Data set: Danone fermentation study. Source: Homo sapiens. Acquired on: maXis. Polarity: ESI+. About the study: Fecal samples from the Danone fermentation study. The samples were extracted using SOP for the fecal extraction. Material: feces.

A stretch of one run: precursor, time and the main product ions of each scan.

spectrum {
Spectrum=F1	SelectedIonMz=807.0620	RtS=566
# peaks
81.028 -> 7
87.044 -> 11
117.093 -> 6
157.124 -> 8
175.134 -> 5
203.132 -> 7
253.158 -> 4
264.181 -> 8
293.199 -> 6
547.416 -> 6
762.530 -> 5
775.058 -> 4
803.654 -> 6
804.087 -> 31
804.583 -> 35
805.074 -> 8
805.546 -> 25
807.058 -> 100
}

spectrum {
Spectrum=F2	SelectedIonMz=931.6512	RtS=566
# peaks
81.031 -> 4
87.045 -> 5
99.079 -> 4
117.089 -> 6
190.902 -> 4
390.253 -> 5
563.381 -> 3
619.391 -> 3
621.430 -> 7
678.464 -> 4
844.563 -> 5
927.715 -> 3
928.117 -> 3
928.158 -> 3
928.646 -> 6
929.169 -> 18
929.664 -> 13
931.648 -> 100
}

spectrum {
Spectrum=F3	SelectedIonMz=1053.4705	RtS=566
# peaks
233.182 -> 5
337.103 -> 6
473.196 -> 5
474.201 -> 5
476.216 -> 6
547.234 -> 79
548.243 -> 27
549.251 -> 4
553.222 -> 5
579.263 -> 10
606.248 -> 17
607.258 -> 65
608.266 -> 33
609.263 -> 6
884.547 -> 7
885.558 -> 100
886.554 -> 50
887.558 -> 14
}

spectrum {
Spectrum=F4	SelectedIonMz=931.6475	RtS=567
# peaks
101.072 -> 2
103.079 -> 2
115.074 -> 5
117.089 -> 3
169.084 -> 3
186.122 -> 3
273.191 -> 5
337.103 -> 3
679.442 -> 3
738.511 -> 2
880.273 -> 3
927.723 -> 4
928.175 -> 4
928.673 -> 8
928.732 -> 3
929.174 -> 15
929.672 -> 16
931.645 -> 100
}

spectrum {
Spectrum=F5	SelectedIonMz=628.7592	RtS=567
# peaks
81.032 -> 6
87.046 -> 7
117.090 -> 9
157.102 -> 3
157.124 -> 3
186.122 -> 4
206.145 -> 3
233.175 -> 5
244.169 -> 4
267.183 -> 4
273.185 -> 5
371.236 -> 3
380.248 -> 3
445.281 -> 3
545.367 -> 3
554.382 -> 3
563.385 -> 5
628.763 -> 100
}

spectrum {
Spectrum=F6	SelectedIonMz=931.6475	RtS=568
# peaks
101.062 -> 1
115.078 -> 2
117.091 -> 3
175.135 -> 2
244.171 -> 1
389.249 -> 3
563.377 -> 2
621.410 -> 2
679.465 -> 2
737.503 -> 2
761.591 -> 2
795.550 -> 1
927.720 -> 2
928.149 -> 3
928.664 -> 3
929.170 -> 23
929.671 -> 20
931.646 -> 100
}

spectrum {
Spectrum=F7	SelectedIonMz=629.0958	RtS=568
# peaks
81.029 -> 4
87.044 -> 5
99.081 -> 6
117.088 -> 6
175.131 -> 3
190.904 -> 4
244.168 -> 4
247.831 -> 4
267.178 -> 4
325.220 -> 5
363.922 -> 6
371.257 -> 3
389.248 -> 3
409.264 -> 6
505.334 -> 3
563.373 -> 5
621.445 -> 3
629.096 -> 100
}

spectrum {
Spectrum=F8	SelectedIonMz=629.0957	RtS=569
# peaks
81.031 -> 4
99.079 -> 3
117.092 -> 8
175.131 -> 3
215.147 -> 5
233.173 -> 3
244.167 -> 3
267.178 -> 3
306.207 -> 3
325.197 -> 2
389.255 -> 4
438.304 -> 2
447.297 -> 3
563.377 -> 4
621.429 -> 6
627.107 -> 3
627.444 -> 3
629.094 -> 100
}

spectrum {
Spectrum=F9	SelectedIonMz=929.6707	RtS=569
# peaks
99.081 -> 19
117.091 -> 16
175.134 -> 17
233.177 -> 14
389.254 -> 23
447.284 -> 13
505.333 -> 17
563.383 -> 15
621.416 -> 27
679.454 -> 19
737.514 -> 30
795.542 -> 14
851.574 -> 13
853.579 -> 15
911.628 -> 17
926.688 -> 16
927.196 -> 14
929.673 -> 100
}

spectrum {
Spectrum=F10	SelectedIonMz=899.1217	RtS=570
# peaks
87.044 -> 29
197.079 -> 12
203.127 -> 12
229.143 -> 11
649.412 -> 10
841.588 -> 12
841.928 -> 27
842.249 -> 9
849.560 -> 8
878.598 -> 23
879.098 -> 28
894.711 -> 28
895.122 -> 10
895.706 -> 20
896.640 -> 10
896.686 -> 14
897.181 -> 9
899.123 -> 100
}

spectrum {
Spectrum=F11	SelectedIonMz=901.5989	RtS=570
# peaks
87.044 -> 11
101.095 -> 2
117.089 -> 3
203.128 -> 2
233.173 -> 2
258.164 -> 2
553.221 -> 2
649.411 -> 2
841.924 -> 2
842.263 -> 3
878.603 -> 6
879.092 -> 6
879.604 -> 4
897.646 -> 3
899.121 -> 26
899.276 -> 2
899.624 -> 31
901.600 -> 100
}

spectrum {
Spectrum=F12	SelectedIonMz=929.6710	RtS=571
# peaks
99.079 -> 10
117.090 -> 18
175.130 -> 14
233.177 -> 14
313.198 -> 11
389.251 -> 20
447.290 -> 22
505.331 -> 20
563.379 -> 15
621.422 -> 26
679.457 -> 23
737.503 -> 20
738.493 -> 11
795.553 -> 15
796.537 -> 12
854.591 -> 11
927.705 -> 11
929.669 -> 100
}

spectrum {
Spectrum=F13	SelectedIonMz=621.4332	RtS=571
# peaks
81.031 -> 40
108.088 -> 33
117.091 -> 72
175.133 -> 31
215.147 -> 35
247.831 -> 44
267.176 -> 36
273.190 -> 32
389.254 -> 35
447.297 -> 33
467.306 -> 36
505.333 -> 38
563.377 -> 29
618.754 -> 30
619.081 -> 34
619.375 -> 100
619.525 -> 38
621.424 -> 34
}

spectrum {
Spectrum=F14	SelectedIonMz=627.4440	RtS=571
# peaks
81.031 -> 100
99.080 -> 46
115.073 -> 44
117.090 -> 82
186.123 -> 73
233.174 -> 40
247.833 -> 54
267.182 -> 77
273.189 -> 56
305.880 -> 40
313.203 -> 49
389.249 -> 59
437.283 -> 44
447.295 -> 93
487.315 -> 40
525.353 -> 40
563.380 -> 66
621.403 -> 54
}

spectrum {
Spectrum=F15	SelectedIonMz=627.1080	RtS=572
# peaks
81.030 -> 48
117.090 -> 100
175.133 -> 43
186.124 -> 63
247.832 -> 68
273.192 -> 34
302.211 -> 34
344.897 -> 34
351.223 -> 41
389.258 -> 37
447.289 -> 67
467.314 -> 50
505.339 -> 35
554.383 -> 35
563.367 -> 37
621.416 -> 50
622.414 -> 37
627.108 -> 43
}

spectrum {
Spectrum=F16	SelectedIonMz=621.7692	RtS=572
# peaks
81.031 -> 71
99.080 -> 43
117.092 -> 95
175.132 -> 36
186.124 -> 41
215.147 -> 31
233.174 -> 37
247.829 -> 100
267.181 -> 63
273.181 -> 32
313.197 -> 31
447.295 -> 32
505.334 -> 47
618.743 -> 65
619.083 -> 41
619.365 -> 92
619.427 -> 37
619.524 -> 54
}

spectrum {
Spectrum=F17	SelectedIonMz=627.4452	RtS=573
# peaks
81.032 -> 48
99.079 -> 85
117.092 -> 82
175.135 -> 46
186.126 -> 100
215.142 -> 68
244.165 -> 39
248.170 -> 42
267.177 -> 93
306.205 -> 44
325.219 -> 53
331.229 -> 38
389.251 -> 87
438.297 -> 44
447.294 -> 85
505.342 -> 47
563.374 -> 83
621.426 -> 62
}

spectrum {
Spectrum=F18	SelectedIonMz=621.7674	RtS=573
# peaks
81.031 -> 42
117.091 -> 72
157.123 -> 46
175.135 -> 69
186.122 -> 41
215.144 -> 36
247.831 -> 59
267.178 -> 51
273.191 -> 55
380.245 -> 44
389.249 -> 69
409.269 -> 48
438.292 -> 42
447.293 -> 73
505.336 -> 36
619.367 -> 100
619.431 -> 40
619.518 -> 44
}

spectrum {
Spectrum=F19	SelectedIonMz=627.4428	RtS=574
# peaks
117.091 -> 53
186.124 -> 70
215.145 -> 54
228.818 -> 39
248.165 -> 36
267.180 -> 69
273.191 -> 34
286.862 -> 36
305.868 -> 69
306.210 -> 42
389.251 -> 44
409.264 -> 54
438.283 -> 35
447.290 -> 57
467.319 -> 45
505.330 -> 61
563.370 -> 35
621.423 -> 100
}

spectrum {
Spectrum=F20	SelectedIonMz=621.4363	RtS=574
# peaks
81.031 -> 39
99.080 -> 39
117.090 -> 71
157.105 -> 53
175.131 -> 33
186.123 -> 39
247.827 -> 44
267.180 -> 41
273.187 -> 43
331.211 -> 32
389.248 -> 44
438.288 -> 37
447.292 -> 45
467.315 -> 34
505.331 -> 44
563.378 -> 34
619.370 -> 100
619.534 -> 41
}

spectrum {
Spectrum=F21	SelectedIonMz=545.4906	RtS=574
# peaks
97.103 -> 4
101.066 -> 5
117.089 -> 3
119.080 -> 3
123.087 -> 3
145.106 -> 4
146.115 -> 7
252.992 -> 3
290.151 -> 4
300.245 -> 3
300.267 -> 3
338.112 -> 3
400.905 -> 4
529.361 -> 4
537.050 -> 3
542.110 -> 3
543.467 -> 8
545.491 -> 100
}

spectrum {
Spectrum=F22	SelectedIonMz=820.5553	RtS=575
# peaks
81.032 -> 11
87.044 -> 5
133.099 -> 6
157.118 -> 9
175.134 -> 6
235.157 -> 7
337.104 -> 8
429.278 -> 6
797.571 -> 6
798.053 -> 9
816.739 -> 7
817.197 -> 6
817.316 -> 6
817.725 -> 6
818.067 -> 18
818.576 -> 21
818.770 -> 8
820.552 -> 100
}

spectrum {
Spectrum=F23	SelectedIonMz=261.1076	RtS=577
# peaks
90.974 -> 54
191.901 -> 54
203.090 -> 78
212.876 -> 43
233.903 -> 67
243.885 -> 100
251.908 -> 100
}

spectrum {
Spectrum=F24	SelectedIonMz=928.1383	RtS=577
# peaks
87.043 -> 69
117.090 -> 61
331.221 -> 48
389.252 -> 67
447.301 -> 40
505.329 -> 51
563.381 -> 53
621.413 -> 77
679.461 -> 100
680.455 -> 44
737.502 -> 84
738.512 -> 44
795.538 -> 63
853.581 -> 58
908.616 -> 40
911.621 -> 45
925.665 -> 38
928.147 -> 92
}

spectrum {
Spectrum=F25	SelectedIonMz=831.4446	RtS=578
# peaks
87.045 -> 16
108.086 -> 11
117.090 -> 21
157.123 -> 18
166.127 -> 13
190.905 -> 22
215.167 -> 11
264.270 -> 25
305.874 -> 11
447.302 -> 12
467.305 -> 21
505.330 -> 17
525.341 -> 19
663.528 -> 100
664.534 -> 52
665.536 -> 13
828.570 -> 18
831.454 -> 13
}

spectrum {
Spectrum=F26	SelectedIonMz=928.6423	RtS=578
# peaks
87.045 -> 67
99.079 -> 14
117.092 -> 19
233.174 -> 19
389.255 -> 17
447.297 -> 15
505.340 -> 48
563.377 -> 19
621.416 -> 33
679.460 -> 36
737.504 -> 23
853.589 -> 22
907.623 -> 51
908.127 -> 38
908.627 -> 27
925.679 -> 18
926.688 -> 21
928.652 -> 100
}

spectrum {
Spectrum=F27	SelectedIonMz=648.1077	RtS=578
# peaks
86.103 -> 2
117.091 -> 3
244.164 -> 4
254.960 -> 3
273.183 -> 2
337.106 -> 100
338.109 -> 11
339.109 -> 3
363.951 -> 2
379.766 -> 2
447.298 -> 2
505.336 -> 2
619.411 -> 2
641.797 -> 2
646.411 -> 3
648.106 -> 48
}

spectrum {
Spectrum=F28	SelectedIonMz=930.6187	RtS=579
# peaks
87.044 -> 6
117.092 -> 3
175.131 -> 2
215.145 -> 2
505.333 -> 3
563.370 -> 2
621.414 -> 4
663.536 -> 2
679.461 -> 6
680.463 -> 2
737.502 -> 4
884.605 -> 2
907.616 -> 6
908.116 -> 7
908.625 -> 3
928.140 -> 28
928.647 -> 27
930.621 -> 100
}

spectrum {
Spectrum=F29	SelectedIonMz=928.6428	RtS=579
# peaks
81.033 -> 9
87.044 -> 36
157.104 -> 12
203.128 -> 10
563.379 -> 10
621.415 -> 10
679.469 -> 12
795.550 -> 9
853.579 -> 13
907.618 -> 32
908.120 -> 25
908.611 -> 10
909.121 -> 14
911.630 -> 11
925.664 -> 13
926.172 -> 15
926.671 -> 23
928.650 -> 100
}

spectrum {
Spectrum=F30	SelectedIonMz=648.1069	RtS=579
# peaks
99.081 -> 6
115.076 -> 5
175.134 -> 6
186.126 -> 10
227.806 -> 5
244.156 -> 4
247.832 -> 6
248.163 -> 6
337.047 -> 5
337.103 -> 100
338.109 -> 21
387.237 -> 6
401.918 -> 6
563.381 -> 5
645.488 -> 4
646.125 -> 5
646.429 -> 7
648.111 -> 84
}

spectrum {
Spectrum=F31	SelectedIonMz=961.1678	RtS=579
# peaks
101.072 -> 3
117.096 -> 4
175.133 -> 4
445.289 -> 4
563.374 -> 6
621.417 -> 4
735.493 -> 3
792.566 -> 3
795.536 -> 3
853.581 -> 5
956.975 -> 3
957.658 -> 4
958.192 -> 15
958.344 -> 4
958.681 -> 16
959.160 -> 7
959.658 -> 51
961.172 -> 100
}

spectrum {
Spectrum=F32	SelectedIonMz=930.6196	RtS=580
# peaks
81.029 -> 2
87.044 -> 7
200.121 -> 3
203.127 -> 2
215.152 -> 2
563.380 -> 2
621.426 -> 2
663.537 -> 2
679.466 -> 2
907.621 -> 6
908.111 -> 7
908.616 -> 3
926.675 -> 2
927.203 -> 2
927.671 -> 2
928.142 -> 27
928.646 -> 27
930.621 -> 100
}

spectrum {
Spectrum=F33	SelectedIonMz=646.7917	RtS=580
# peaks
101.094 -> 8
117.092 -> 16
175.133 -> 13
186.125 -> 10
215.145 -> 9
233.179 -> 11
267.178 -> 9
286.864 -> 9
337.105 -> 100
344.905 -> 10
389.250 -> 18
390.256 -> 9
447.298 -> 9
554.366 -> 10
563.373 -> 17
564.384 -> 9
641.113 -> 15
646.786 -> 10
}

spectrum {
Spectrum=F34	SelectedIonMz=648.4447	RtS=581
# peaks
81.031 -> 4
117.091 -> 5
175.134 -> 6
233.178 -> 5
244.163 -> 5
247.828 -> 4
267.179 -> 7
286.858 -> 3
305.874 -> 4
337.105 -> 49
338.109 -> 7
409.270 -> 3
447.300 -> 3
505.337 -> 3
646.452 -> 10
646.795 -> 4
646.936 -> 4
648.443 -> 100
}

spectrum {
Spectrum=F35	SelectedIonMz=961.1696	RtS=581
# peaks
87.044 -> 2
99.081 -> 3
117.087 -> 2
175.133 -> 2
679.443 -> 2
737.525 -> 2
795.537 -> 2
854.593 -> 3
911.634 -> 3
956.991 -> 2
957.196 -> 3
958.191 -> 16
958.355 -> 2
958.692 -> 15
959.182 -> 8
959.438 -> 2
959.658 -> 23
961.170 -> 100
}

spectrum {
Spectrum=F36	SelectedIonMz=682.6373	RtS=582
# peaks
101.073 -> 5
245.227 -> 7
262.249 -> 12
280.262 -> 17
281.269 -> 8
298.277 -> 15
337.107 -> 49
338.107 -> 8
365.080 -> 5
365.137 -> 100
366.142 -> 26
646.588 -> 4
646.622 -> 7
664.626 -> 32
665.626 -> 16
666.607 -> 4
680.456 -> 4
682.639 -> 64
}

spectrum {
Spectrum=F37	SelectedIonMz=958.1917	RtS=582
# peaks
87.043 -> 24
117.090 -> 17
447.282 -> 12
505.334 -> 26
563.377 -> 21
621.412 -> 12
679.443 -> 27
680.475 -> 12
737.505 -> 28
795.540 -> 18
854.600 -> 15
873.058 -> 11
911.628 -> 12
949.658 -> 13
955.638 -> 13
955.713 -> 11
956.245 -> 11
958.196 -> 100
}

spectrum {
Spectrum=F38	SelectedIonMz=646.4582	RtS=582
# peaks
87.044 -> 20
117.090 -> 48
175.134 -> 43
186.127 -> 39
215.147 -> 31
233.178 -> 28
244.166 -> 35
247.832 -> 39
267.175 -> 21
273.187 -> 24
305.871 -> 22
325.223 -> 23
337.106 -> 100
409.268 -> 26
496.331 -> 20
505.338 -> 29
563.374 -> 22
621.418 -> 36
}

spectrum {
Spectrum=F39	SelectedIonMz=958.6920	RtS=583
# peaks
115.075 -> 20
117.091 -> 20
175.137 -> 14
233.173 -> 25
445.281 -> 13
505.336 -> 14
561.365 -> 14
563.383 -> 16
621.424 -> 19
679.459 -> 21
737.503 -> 39
795.541 -> 20
853.596 -> 23
911.628 -> 22
955.708 -> 20
956.236 -> 19
957.161 -> 12
958.690 -> 100
}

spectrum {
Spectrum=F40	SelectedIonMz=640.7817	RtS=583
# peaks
81.031 -> 35
99.081 -> 34
115.079 -> 30
117.091 -> 98
175.135 -> 31
186.125 -> 72
267.176 -> 28
337.104 -> 37
342.224 -> 28
389.255 -> 55
409.267 -> 31
447.296 -> 47
505.336 -> 55
621.426 -> 51
638.093 -> 100
638.421 -> 61
638.762 -> 52
639.100 -> 30
}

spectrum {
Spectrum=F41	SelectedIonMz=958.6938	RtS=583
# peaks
117.092 -> 11
447.295 -> 10
505.336 -> 16
563.383 -> 17
621.421 -> 18
679.464 -> 23
680.463 -> 14
737.498 -> 14
795.546 -> 13
796.544 -> 8
853.593 -> 9
854.594 -> 9
911.628 -> 13
955.665 -> 9
955.714 -> 13
956.216 -> 11
957.185 -> 22
958.694 -> 100
}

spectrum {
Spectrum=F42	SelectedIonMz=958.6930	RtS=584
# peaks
117.090 -> 6
175.132 -> 8
447.293 -> 12
505.336 -> 8
563.380 -> 11
621.423 -> 10
679.467 -> 13
680.459 -> 6
737.508 -> 9
738.508 -> 6
795.545 -> 6
853.588 -> 8
911.628 -> 8
912.623 -> 5
955.715 -> 5
956.213 -> 8
957.185 -> 12
958.692 -> 100
}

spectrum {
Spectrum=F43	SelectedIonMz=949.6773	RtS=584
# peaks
99.079 -> 21
117.091 -> 37
175.133 -> 46
244.163 -> 34
273.190 -> 30
302.212 -> 32
331.228 -> 32
505.342 -> 25
563.373 -> 27
621.417 -> 24
679.456 -> 42
737.504 -> 20
738.503 -> 20
795.543 -> 28
945.645 -> 94
946.147 -> 100
946.650 -> 56
947.153 -> 24
}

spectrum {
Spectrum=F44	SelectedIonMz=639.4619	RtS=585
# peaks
99.079 -> 78
117.090 -> 59
186.128 -> 63
215.146 -> 78
244.170 -> 58
273.188 -> 94
305.871 -> 98
389.253 -> 89
409.267 -> 100
409.769 -> 76
438.289 -> 70
438.800 -> 55
447.293 -> 81
467.303 -> 68
505.330 -> 58
525.356 -> 76
554.373 -> 59
637.432 -> 57
}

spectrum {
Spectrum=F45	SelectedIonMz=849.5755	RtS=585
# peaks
87.043 -> 5
117.094 -> 6
157.123 -> 10
175.134 -> 7
233.179 -> 5
273.194 -> 6
806.549 -> 5
826.587 -> 12
827.068 -> 7
845.075 -> 8
845.591 -> 9
846.087 -> 6
846.571 -> 14
847.102 -> 22
847.540 -> 5
847.606 -> 24
847.690 -> 5
849.579 -> 100
}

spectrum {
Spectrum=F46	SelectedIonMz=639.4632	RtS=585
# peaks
81.031 -> 47
117.089 -> 69
175.132 -> 46
186.125 -> 75
233.176 -> 70
244.167 -> 42
247.832 -> 60
267.179 -> 44
331.208 -> 51
351.229 -> 55
389.261 -> 44
409.276 -> 54
438.290 -> 68
447.292 -> 100
467.306 -> 45
496.329 -> 53
505.336 -> 65
637.436 -> 52
}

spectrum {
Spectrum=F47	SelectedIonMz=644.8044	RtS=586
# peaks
81.031 -> 75
99.080 -> 64
117.091 -> 100
175.133 -> 53
186.124 -> 95
233.177 -> 56
244.165 -> 48
247.831 -> 61
267.178 -> 58
302.210 -> 45
380.248 -> 45
389.252 -> 60
409.266 -> 50
438.286 -> 62
447.291 -> 79
467.314 -> 45
505.336 -> 61
621.416 -> 70
}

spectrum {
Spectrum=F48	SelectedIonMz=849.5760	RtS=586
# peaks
87.043 -> 7
101.097 -> 5
117.095 -> 4
157.122 -> 10
175.130 -> 5
233.174 -> 6
429.277 -> 4
797.543 -> 4
826.583 -> 7
827.084 -> 8
845.083 -> 5
846.578 -> 5
847.100 -> 38
847.195 -> 4
847.243 -> 4
847.600 -> 35
847.676 -> 7
849.576 -> 100
}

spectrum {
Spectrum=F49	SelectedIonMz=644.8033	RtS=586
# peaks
99.080 -> 52
117.091 -> 85
175.133 -> 56
186.123 -> 62
233.178 -> 50
247.826 -> 62
267.178 -> 59
273.187 -> 55
302.211 -> 62
305.869 -> 53
389.254 -> 72
409.264 -> 76
447.296 -> 100
467.311 -> 47
496.828 -> 52
505.336 -> 90
563.379 -> 65
621.422 -> 57
}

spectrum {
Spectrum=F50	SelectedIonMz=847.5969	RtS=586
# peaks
99.080 -> 15
313.201 -> 14
469.316 -> 15
718.995 -> 17
821.062 -> 14
826.044 -> 14
826.558 -> 14
827.067 -> 15
843.449 -> 15
843.558 -> 36
843.677 -> 14
844.057 -> 66
844.593 -> 100
844.683 -> 15
845.092 -> 50
845.579 -> 20
845.720 -> 14
847.605 -> 89
}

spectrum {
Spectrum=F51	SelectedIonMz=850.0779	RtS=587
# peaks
99.079 -> 9
101.074 -> 5
117.094 -> 8
157.124 -> 4
175.133 -> 5
203.134 -> 4
365.138 -> 5
805.523 -> 6
806.055 -> 5
806.518 -> 6
807.991 -> 7
827.071 -> 9
846.710 -> 4
847.094 -> 29
847.599 -> 28
848.095 -> 24
848.253 -> 5
850.078 -> 100
}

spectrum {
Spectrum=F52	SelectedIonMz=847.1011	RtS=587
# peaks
87.042 -> 48
99.080 -> 26
157.123 -> 23
798.047 -> 17
805.523 -> 18
826.549 -> 18
827.080 -> 20
827.557 -> 17
828.102 -> 16
842.919 -> 53
843.162 -> 17
843.255 -> 44
843.555 -> 77
844.054 -> 86
844.578 -> 94
845.089 -> 100
845.577 -> 50
847.094 -> 87
}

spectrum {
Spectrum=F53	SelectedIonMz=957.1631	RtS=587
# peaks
87.044 -> 64
99.079 -> 35
175.132 -> 49
389.250 -> 51
447.292 -> 47
505.339 -> 58
506.339 -> 34
563.377 -> 100
621.423 -> 74
622.423 -> 39
679.463 -> 73
737.499 -> 96
738.506 -> 35
795.540 -> 58
796.549 -> 39
853.584 -> 44
911.625 -> 53
957.165 -> 84
}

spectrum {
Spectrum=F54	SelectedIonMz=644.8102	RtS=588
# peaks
87.047 -> 47
117.090 -> 61
175.134 -> 60
186.125 -> 65
233.178 -> 45
244.166 -> 44
247.830 -> 42
248.165 -> 52
267.176 -> 64
305.874 -> 42
380.246 -> 44
389.252 -> 87
409.268 -> 66
438.283 -> 57
447.293 -> 81
505.335 -> 61
563.380 -> 71
621.419 -> 100
}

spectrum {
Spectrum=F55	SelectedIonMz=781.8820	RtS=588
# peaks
81.033 -> 35
87.046 -> 100
115.075 -> 35
258.165 -> 44
302.206 -> 51
333.246 -> 35
356.933 -> 36
365.135 -> 33
371.243 -> 40
442.381 -> 39
565.380 -> 35
734.033 -> 38
776.547 -> 39
778.517 -> 72
778.601 -> 74
779.535 -> 84
779.613 -> 60
781.888 -> 80
}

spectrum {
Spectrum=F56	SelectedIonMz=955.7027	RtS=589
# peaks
87.044 -> 100
99.080 -> 58
117.090 -> 41
175.133 -> 47
447.293 -> 59
505.337 -> 81
506.336 -> 43
563.376 -> 89
621.417 -> 93
679.465 -> 89
737.501 -> 81
795.541 -> 67
796.545 -> 38
853.586 -> 47
854.584 -> 45
936.641 -> 41
937.132 -> 52
937.648 -> 38
}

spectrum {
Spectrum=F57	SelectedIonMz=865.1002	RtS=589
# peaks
117.090 -> 7
359.240 -> 5
366.144 -> 5
438.288 -> 7
651.331 -> 5
828.583 -> 5
844.579 -> 6
853.598 -> 7
860.912 -> 18
861.186 -> 6
861.264 -> 16
861.597 -> 9
861.909 -> 6
862.137 -> 11
862.618 -> 12
863.125 -> 12
863.576 -> 30
865.102 -> 100
}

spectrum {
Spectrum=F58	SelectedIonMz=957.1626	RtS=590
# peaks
87.044 -> 24
117.091 -> 22
157.121 -> 12
447.289 -> 17
505.341 -> 22
563.371 -> 14
621.417 -> 15
679.463 -> 23
680.465 -> 11
737.501 -> 13
795.547 -> 21
853.591 -> 12
911.630 -> 17
936.628 -> 15
937.138 -> 16
954.681 -> 13
955.196 -> 11
957.161 -> 100
}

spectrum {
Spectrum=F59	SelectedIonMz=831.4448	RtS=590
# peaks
117.089 -> 15
157.121 -> 15
175.131 -> 19
190.900 -> 30
208.916 -> 11
233.175 -> 14
244.168 -> 15
337.104 -> 11
554.868 -> 10
663.537 -> 100
664.417 -> 11
664.532 -> 80
665.540 -> 32
827.672 -> 11
829.548 -> 11
829.622 -> 17
829.664 -> 10
831.455 -> 16
}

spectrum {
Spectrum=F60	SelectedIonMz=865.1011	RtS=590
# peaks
101.094 -> 4
117.091 -> 12
157.126 -> 4
397.268 -> 4
527.350 -> 6
581.417 -> 8
587.495 -> 4
785.529 -> 5
790.583 -> 5
860.908 -> 14
861.220 -> 4
861.681 -> 7
861.931 -> 5
862.116 -> 19
862.623 -> 11
862.650 -> 11
863.123 -> 13
865.102 -> 100
}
